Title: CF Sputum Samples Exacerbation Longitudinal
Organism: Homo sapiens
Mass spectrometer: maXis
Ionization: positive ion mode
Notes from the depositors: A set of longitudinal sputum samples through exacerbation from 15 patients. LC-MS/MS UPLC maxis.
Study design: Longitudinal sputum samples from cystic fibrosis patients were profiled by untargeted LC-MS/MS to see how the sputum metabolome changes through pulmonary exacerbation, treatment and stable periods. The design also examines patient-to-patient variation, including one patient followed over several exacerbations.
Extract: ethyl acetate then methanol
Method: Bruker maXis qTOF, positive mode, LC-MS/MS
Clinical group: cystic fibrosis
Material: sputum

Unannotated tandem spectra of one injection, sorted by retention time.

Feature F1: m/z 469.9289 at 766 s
m/z (Th)	Height
129.986	999
130.053	105
150.981	228
158.964	784
163.067	269
197.972	192
198.973	224
200.955	265
231.103	205
240.917	155
249.116	201
251.938	82
262.893	233
265.971	333
266.997	169
277.174	205
309.145	150
362.940	251
385.182	173
401.211	128
413.721	205
444.223	128
468.126	82
468.273	292

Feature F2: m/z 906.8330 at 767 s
m/z (Th)	Height
226.954	472
245.139	109
245.931	101
283.017	190
294.940	234
362.929	584
363.931	118
364.929	122
373.207	131
386.926	111
404.927	103
420.880	107
430.918	999
431.914	133
436.854	107
498.908	444
499.945	101
500.900	181
566.894	286
586.521	103
634.883	162
634.923	122
635.940	122
658.863	153
685.440	177
770.513	116
783.583	142
903.547	107

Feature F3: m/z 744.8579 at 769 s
m/z (Th)	Height
176.066	168
183.091	150
184.076	392
200.957	999
226.954	739
238.993	159
265.968	519
266.975	156
268.975	171
270.978	637
311.006	156
336.933	675
337.930	339
339.887	153
362.936	153
362.963	162
401.936	310
404.921	413
472.905	286
474.968	224
509.945	230
537.922	186
580.286	177
605.557	150
606.572	206
612.841	150
643.556	242
709.384	421

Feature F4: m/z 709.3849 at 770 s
m/z (Th)	Height
102.133	233
103.012	264
108.949	264
123.942	284
158.964	593
192.922	314
226.951	999
265.967	233
288.280	249
336.929	223
340.294	254
362.944	309
366.911	238
369.889	233
375.945	279
419.876	299
430.938	299
438.878	218
502.070	243
514.905	269
584.984	233
643.531	720
644.532	593
644.604	497
654.798	249
663.450	223
675.844	243
709.387	563

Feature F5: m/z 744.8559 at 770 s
m/z (Th)	Height
158.967	370
183.094	186
184.076	366
200.957	366
226.954	686
228.960	220
229.258	180
265.968	326
266.969	410
270.978	616
278.982	180
294.943	263
329.257	186
333.943	183
333.972	246
336.929	999
362.931	223
381.301	233
404.921	509
430.911	226
469.954	223
514.905	256
519.880	223
540.905	236
605.555	200
640.848	180
677.452	243
709.388	999

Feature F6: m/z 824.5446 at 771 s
m/z (Th)	Height
90.971	145
134.997	145
135.013	154
158.966	187
200.963	190
217.119	226
226.953	999
265.964	160
349.947	241
352.887	217
354.279	142
362.937	263
381.025	160
388.972	172
412.907	154
420.891	217
624.822	175
634.893	154
676.881	148
697.476	178
756.559	413
757.555	287
758.539	232
759.570	166
763.882	220
765.560	151
767.621	190
821.479	202

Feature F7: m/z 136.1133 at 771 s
m/z (Th)	Height
91.054	57
93.073	46
95.092	51
103.054	48
104.053	48
105.058	45
106.067	190
107.071	48
109.007	36
118.064	36
118.907	34
119.072	76
120.081	371
121.089	999
122.093	78
124.079	43
134.099	177
136.114	508

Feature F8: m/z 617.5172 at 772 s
m/z (Th)	Height
125.021	114
148.953	116
150.134	134
158.965	300
218.915	119
226.954	146
227.955	131
230.933	119
239.963	96
243.000	129
265.967	141
306.255	156
313.266	161
313.276	126
339.296	96
340.298	101
343.134	124
362.929	144
366.867	121
388.866	103
411.102	88
420.896	108
424.829	93
464.868	116
555.394	108
615.354	111
615.576	187
617.516	999

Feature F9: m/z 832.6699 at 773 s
m/z (Th)	Height
146.985	59
173.082	82
175.945	63
184.075	71
226.954	273
227.270	67
239.138	57
294.933	103
336.934	104
354.892	68
362.932	159
404.920	72
422.891	88
430.922	140
434.885	63
489.904	68
490.899	72
498.898	85
524.875	75
551.541	74
631.071	63
634.004	59
673.911	68
702.891	59
766.585	61
776.530	56
813.740	62
832.667	999

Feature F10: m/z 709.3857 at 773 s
m/z (Th)	Height
184.069	250
189.093	235
200.968	323
216.920	304
226.954	960
242.938	348
243.950	240
265.961	284
312.931	269
328.078	294
331.276	235
364.299	255
369.208	274
372.074	264
393.215	323
409.304	264
430.914	397
437.180	372
446.914	240
552.328	318
607.380	367
642.184	269
643.528	999
644.537	671
670.222	279
679.232	264
705.578	333
709.384	696

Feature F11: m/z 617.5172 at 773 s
m/z (Th)	Height
146.985	181
148.944	110
158.966	170
230.932	131
261.092	131
279.228	137
298.909	125
310.929	152
314.275	140
335.268	110
336.929	164
339.296	149
343.182	125
353.056	119
362.929	208
366.898	155
462.400	166
462.884	104
480.078	155
555.371	125
593.855	128
614.483	119
615.125	128
615.307	116
615.451	164
615.549	104
615.600	119
617.518	999

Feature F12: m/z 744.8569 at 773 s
m/z (Th)	Height
146.101	199
158.976	307
184.071	307
226.952	999
227.952	199
336.928	333
359.264	260
362.928	415
404.931	463
409.155	199
409.203	208
430.926	272
447.968	212
462.862	190
465.211	212
469.927	424
472.908	510
473.902	242
475.957	225
540.889	536
578.906	216
605.544	329
617.517	402
628.818	272
641.327	216
674.071	208
678.932	229
709.384	558

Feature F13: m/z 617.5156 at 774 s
m/z (Th)	Height
158.966	95
200.954	167
208.954	110
216.924	103
221.082	170
226.952	151
230.927	134
239.255	149
276.933	259
309.173	123
311.252	113
313.286	149
314.279	167
327.908	182
336.921	121
341.172	103
343.134	141
355.104	108
361.276	110
376.949	105
381.301	154
412.915	110
430.910	164
540.015	149
566.826	108
613.359	116
615.452	123
617.513	999

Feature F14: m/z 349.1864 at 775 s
m/z (Th)	Height
116.051	346
123.044	221
129.990	238
150.124	335
214.010	200
257.066	146
301.174	238
325.721	173
347.216	259
349.189	999

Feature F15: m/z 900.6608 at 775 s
m/z (Th)	Height
150.126	359
158.963	346
226.953	999
240.207	320
281.952	398
294.936	405
329.203	379
420.890	561
422.889	640
430.915	366
502.869	327
508.580	372
544.970	438
556.962	359
557.883	536
591.500	353
606.463	372
618.550	450
634.907	340
643.031	418
676.867	450
766.586	457
832.583	392
832.675	816
833.665	516
833.731	385
833.783	411
898.571	503

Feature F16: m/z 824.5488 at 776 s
m/z (Th)	Height
146.985	151
158.966	253
175.033	119
184.078	144
203.036	161
213.958	124
226.953	451
243.944	183
265.961	214
270.980	205
277.940	139
281.945	129
362.929	207
430.922	129
448.895	124
556.882	129
573.489	127
602.524	127
645.497	127
686.435	127
697.475	124
698.478	253
700.491	141
756.557	999
757.558	261
758.585	132
763.535	149
824.549	151

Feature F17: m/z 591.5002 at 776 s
m/z (Th)	Height
135.002	351
158.164	539
189.052	414
200.951	453
216.926	390
226.950	999
240.917	453
273.116	539
277.940	320
298.918	585
303.000	359
303.208	312
307.259	320
324.217	460
324.382	437
366.917	336
385.178	320
388.956	289
391.043	336
397.242	445
434.914	343
460.284	421
511.339	398
516.872	304
552.513	406
554.400	289
589.416	367
589.580	328

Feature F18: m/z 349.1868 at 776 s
m/z (Th)	Height
91.055	392
199.113	102
312.327	199
327.065	263
349.185	999

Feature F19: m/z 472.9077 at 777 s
m/z (Th)	Height
129.987	999
135.004	540
139.030	395
150.129	491
162.075	129
163.001	338
190.017	81
197.975	379
199.996	201
200.949	717
203.025	113
221.985	403
223.095	266
226.950	137
265.974	362
271.707	258
271.983	338
310.918	274
330.895	218
398.179	314
405.348	443
439.233	201
458.228	411
471.352	354

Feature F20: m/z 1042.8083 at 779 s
m/z (Th)	Height
158.966	375
197.983	196
226.956	999
242.938	321
275.087	205
350.953	214
362.936	227
363.274	205
430.914	424
431.918	250
446.899	232
476.874	272
498.905	589
566.891	731
567.897	254
570.267	210
634.873	539
702.869	669
761.304	236
771.857	187
782.570	227
794.249	219
838.847	210
842.570	232
851.792	205
893.751	263
899.257	290
910.818	201

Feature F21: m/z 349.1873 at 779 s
m/z (Th)	Height
128.953	139
183.077	153
193.046	98
276.303	28
324.117	283
347.164	190
347.198	218
349.188	999

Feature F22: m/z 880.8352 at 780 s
m/z (Th)	Height
217.104	355
219.218	444
226.952	999
265.967	422
270.985	429
294.938	651
362.935	377
401.953	459
430.928	666
437.179	340
469.929	444
472.905	437
498.901	570
560.848	451
608.895	777
609.882	407
610.925	400
624.922	348
679.948	377
725.847	348
741.897	385
744.957	377
769.293	385
783.589	414
795.298	370
808.650	355
810.591	584
812.830	570

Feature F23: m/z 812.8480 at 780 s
m/z (Th)	Height
129.985	170
150.129	999
151.134	282
226.955	312
294.937	208
336.933	120
362.933	210
430.923	278
446.886	128
474.946	192
532.870	102
537.908	140
540.896	531
608.887	192
609.859	112
610.912	104
630.626	242
631.628	160
632.657	106
635.895	124
674.211	102
676.863	128
678.911	112
742.580	106
751.511	106
792.671	246
793.694	190
810.619	272

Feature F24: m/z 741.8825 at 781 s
m/z (Th)	Height
135.003	300
158.966	546
164.008	519
176.066	279
184.073	660
200.954	780
216.926	317
223.089	311
226.952	944
228.957	306
257.072	268
265.966	999
276.929	333
336.930	802
362.934	644
381.292	322
382.301	273
388.023	300
404.914	568
430.923	404
446.903	437
469.941	349
472.900	279
506.813	306
514.883	322
671.511	322
701.450	289
734.559	295

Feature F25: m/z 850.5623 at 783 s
m/z (Th)	Height
90.977	208
158.966	172
174.943	195
184.075	225
211.097	185
226.953	999
227.955	172
242.923	195
268.946	189
294.938	199
375.942	238
380.975	241
404.943	176
412.859	172
434.885	176
446.908	182
459.891	199
504.361	172
508.836	176
602.845	199
613.349	218
638.814	185
746.854	172
782.568	527
783.581	569
824.911	176
828.568	189
848.651	215

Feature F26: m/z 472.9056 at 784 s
m/z (Th)	Height
106.964	141
129.985	204
135.005	749
140.970	267
146.034	162
150.131	204
158.981	39
159.971	127
172.112	116
197.972	179
200.954	999
220.901	176
239.138	169
243.127	183
247.241	197
260.173	162
265.965	144
267.059	127
269.021	109
312.887	172
330.895	151
407.241	151
471.340	102

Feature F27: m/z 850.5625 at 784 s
m/z (Th)	Height
158.969	302
160.964	126
184.072	155
226.954	604
265.966	168
336.929	165
362.934	338
363.926	227
430.917	289
444.235	137
446.917	137
472.931	204
498.910	168
526.001	129
526.312	129
534.857	129
580.932	196
668.528	147
697.483	139
723.495	263
733.891	129
740.548	142
782.572	999
783.600	400
785.674	134
810.613	129
828.533	129
848.757	178

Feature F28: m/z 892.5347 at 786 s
m/z (Th)	Height
158.964	154
226.952	147
244.921	105
283.019	86
304.089	111
362.932	111
420.897	96
426.278	86
430.922	111
447.905	106
472.910	96
488.875	96
514.905	93
540.915	127
624.849	137
629.812	106
645.557	84
692.832	189
697.481	162
698.491	128
723.500	81
737.805	110
756.555	999
757.556	368
821.536	125
824.545	135
841.530	86
892.523	86

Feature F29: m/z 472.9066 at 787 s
m/z (Th)	Height
129.990	108
132.968	129
132.995	146
135.003	287
146.988	146
158.964	401
162.942	141
172.117	129
174.958	217
179.071	91
200.955	999
202.922	56
205.080	202
210.762	56
226.946	97
227.225	138
264.037	100
276.929	120
312.876	123
324.874	170
330.888	135
398.862	94
404.142	108
423.395	56
438.203	158
457.304	94
471.180	41

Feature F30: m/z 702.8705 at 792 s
m/z (Th)	Height
158.965	170
184.075	207
185.080	38
226.953	999
227.957	53
294.941	106
362.930	260
430.919	79

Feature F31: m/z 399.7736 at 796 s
m/z (Th)	Height
163.023	145
184.070	110
188.921	212
194.938	145
214.922	129
262.924	177
272.157	119
282.905	112
304.887	155
308.925	112
313.206	566
314.213	110
316.909	117
318.878	195
321.216	677
322.216	202
326.878	122
328.904	110
331.220	190
339.223	999
340.233	137
343.887	119
353.127	120
354.908	204
357.233	294
358.233	140
365.218	115
369.789	159

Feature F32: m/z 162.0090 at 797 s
m/z (Th)	Height
101.950	274
103.054	353
105.068	311
115.957	323
116.932	238
119.074	372
120.082	621
122.953	262
123.896	280
126.969	274
128.962	335
131.058	280
133.030	378
134.097	999
134.936	402
135.107	305
135.938	372
140.958	432
145.076	311
146.086	317
148.107	158
149.122	262
154.986	274
157.019	104
158.966	305
159.999	329

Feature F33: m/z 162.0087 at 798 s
m/z (Th)	Height
106.068	451
107.073	443
114.918	370
116.934	516
120.954	951
122.923	395
126.971	644
130.956	451
132.086	500
134.097	798
134.944	330
135.104	999
135.938	153
140.008	322
140.951	387
141.952	451
145.080	443
146.084	435
148.115	967
149.123	556
150.959	435
152.963	330
158.938	403

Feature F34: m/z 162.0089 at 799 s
m/z (Th)	Height
97.994	156
100.962	574
101.953	369
102.040	290
116.932	269
118.961	305
119.962	255
120.077	241
121.076	241
122.949	390
132.933	283
133.080	468
134.076	269
134.097	694
134.944	800
135.104	999
136.107	333
136.940	347
138.917	319
140.958	475
141.981	475
143.021	248
146.079	120
147.106	361
152.959	234
154.981	276
158.974	439
160.114	205

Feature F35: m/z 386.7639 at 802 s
m/z (Th)	Height
186.957	388
215.919	351
233.936	367
265.150	345
292.366	372
295.197	452
313.204	999
314.892	372
316.226	361
321.225	372
322.228	393
328.900	361
329.228	356
331.214	999
331.402	345
331.859	361
340.210	340
341.878	361
343.916	404
345.361	404
350.882	367
352.151	345
353.164	340
355.858	367
357.885	409
373.291	377
375.857	404
380.909	399

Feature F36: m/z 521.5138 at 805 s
m/z (Th)	Height
97.986	369
304.870	282
382.787	418
395.998	299
404.875	364
411.126	407
416.852	516
422.286	386
426.800	299
427.792	304
428.818	434
430.868	299
441.187	288
443.820	364
445.965	293
447.837	358
451.496	315
451.995	320
454.839	320
455.331	310
458.799	293
474.317	315
480.469	326
498.496	999
500.716	315
507.526	348
514.494	288
516.514	337

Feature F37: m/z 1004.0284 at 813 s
m/z (Th)	Height
294.244	55
431.224	293
646.559	266
684.544	376
795.265	321
839.194	119
845.143	605
856.235	385
878.661	541
883.748	110
886.614	348
898.666	550
923.560	376
928.641	220
943.620	257
943.998	999
944.397	477
944.893	183
945.015	284
946.031	183
946.337	174
946.386	284
946.631	165
952.131	192
966.630	385

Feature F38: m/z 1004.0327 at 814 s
m/z (Th)	Height
135.057	373
332.174	306
452.351	326
481.779	140
566.433	40
714.876	300
735.660	346
811.408	506
828.086	320
846.769	80
861.555	146
861.595	140
862.618	233
867.623	293
883.062	240
883.671	420
928.562	386
935.836	186
939.553	73
943.998	839
944.013	999
944.965	246
945.013	366
946.025	313
950.713	73

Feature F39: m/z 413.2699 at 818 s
m/z (Th)	Height
256.885	443
257.130	319
274.896	438
292.906	497
300.984	372
306.903	402
310.919	757
312.873	319
314.856	390
315.858	514
316.852	727
317.856	325
317.909	390
318.854	390
319.159	355
327.908	520
328.932	384
331.932	337
332.865	438
333.878	325
334.866	497
352.878	881
353.881	508
370.887	999
371.887	845
379.454	337
387.870	337
388.898	916

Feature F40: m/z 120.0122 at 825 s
m/z (Th)	Height
97.990	379
101.954	388
105.070	388
106.065	999
107.071	740

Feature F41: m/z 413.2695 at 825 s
m/z (Th)	Height
140.953	230
230.939	226
256.884	324
274.894	360
276.869	299
276.905	303
277.893	247
291.910	429
293.930	243
310.920	384
312.915	412
314.861	267
334.862	550
337.857	263
347.867	235
350.875	295
351.875	299
352.873	247
353.867	235
354.864	368
365.367	275
365.861	251
365.896	235
368.893	647
370.890	999
372.875	226
388.895	348
401.307	283

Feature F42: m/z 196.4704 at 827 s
m/z (Th)	Height
100.990	126
114.918	119
116.932	131
129.043	129
131.948	129
132.926	159
134.943	141
135.009	141
138.064	129
138.960	308
140.958	159
141.076	149
143.946	129
150.100	154
152.931	139
154.073	166
154.955	139
156.964	565
157.962	230
161.958	159
162.975	126
171.046	144
172.990	129
174.974	999
175.973	441
176.931	139
180.964	189
190.146	141

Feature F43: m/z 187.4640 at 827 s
m/z (Th)	Height
97.992	491
98.956	517
99.986	474
105.035	457
105.066	457
110.973	449
114.962	423
116.951	440
118.975	576
125.935	999
133.920	601
133.975	491
134.095	449
134.937	440
134.965	677
138.966	542
143.946	491
146.995	491
149.021	517
149.125	491
153.967	500
154.959	550
156.972	457
158.967	474
163.978	474
168.922	525
170.926	508
174.980	474

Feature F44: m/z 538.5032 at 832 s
m/z (Th)	Height
348.898	374
362.826	450
389.184	473
391.803	333
392.347	391
401.175	298
401.311	327
418.812	333
420.329	362
421.775	310
424.497	538
427.175	310
434.868	327
442.493	642
451.499	666
464.860	310
467.416	304
468.841	292
476.378	368
480.484	380
489.503	327
498.499	759
507.279	345
507.498	999
509.401	327
513.529	315
516.505	321
525.928	298

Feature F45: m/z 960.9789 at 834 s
m/z (Th)	Height
107.966	231
496.951	384
498.940	584
499.118	292
680.275	937
727.279	953
741.702	707
748.335	891
768.691	830
786.662	876
812.639	861
813.598	691
817.571	891
818.721	753
824.117	999
828.636	538
831.670	538
833.594	507
840.670	461
841.657	676
846.630	384
861.625	415
877.688	661
879.676	492
892.668	676
910.956	891
941.000	737
960.980	415

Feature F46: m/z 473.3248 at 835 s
m/z (Th)	Height
137.065	296
200.065	291
202.059	285
218.941	264
267.118	333
281.147	280
293.930	344
295.208	259
301.146	338
315.211	349
341.897	312
344.389	270
355.866	312
364.820	259
365.856	386
368.837	312
375.899	380
379.966	328
383.870	301
392.828	375
394.949	280
404.859	507
407.345	449
423.018	502
431.310	412
439.842	275
471.215	328
473.328	999

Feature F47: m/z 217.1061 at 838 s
m/z (Th)	Height
101.952	241
116.934	241
118.918	299
130.981	316
134.921	293
140.964	379
146.961	471
147.033	362
153.015	362
154.947	655
155.083	293
158.966	362
159.928	253
162.928	304
164.098	299
165.920	379
170.967	304
174.930	442
180.954	379
181.984	591
182.937	316
183.937	333
194.945	310
200.000	999
200.943	425
201.950	390
202.948	321
211.953	344

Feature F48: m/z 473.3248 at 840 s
m/z (Th)	Height
279.132	279
301.913	223
309.849	232
334.868	270
346.394	232
358.872	227
358.902	300
359.811	253
361.300	244
368.195	223
371.790	223
376.424	240
386.969	223
387.889	223
392.890	253
396.818	274
396.872	317
397.290	227
402.787	244
406.382	227
413.265	523
420.358	266
420.843	232
421.926	382
428.846	236
432.858	249
447.981	249
473.327	999

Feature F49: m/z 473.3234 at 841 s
m/z (Th)	Height
200.061	341
202.062	294
294.910	323
302.377	452
308.816	400
318.818	288
329.854	335
334.860	323
337.195	347
350.417	423
356.865	317
366.357	329
370.883	276
372.869	282
378.824	658
379.830	294
380.361	300
382.877	294
395.871	317
398.346	311
409.151	423
410.840	282
413.340	306
414.847	335
427.125	341
432.811	400
466.810	311
473.324	999
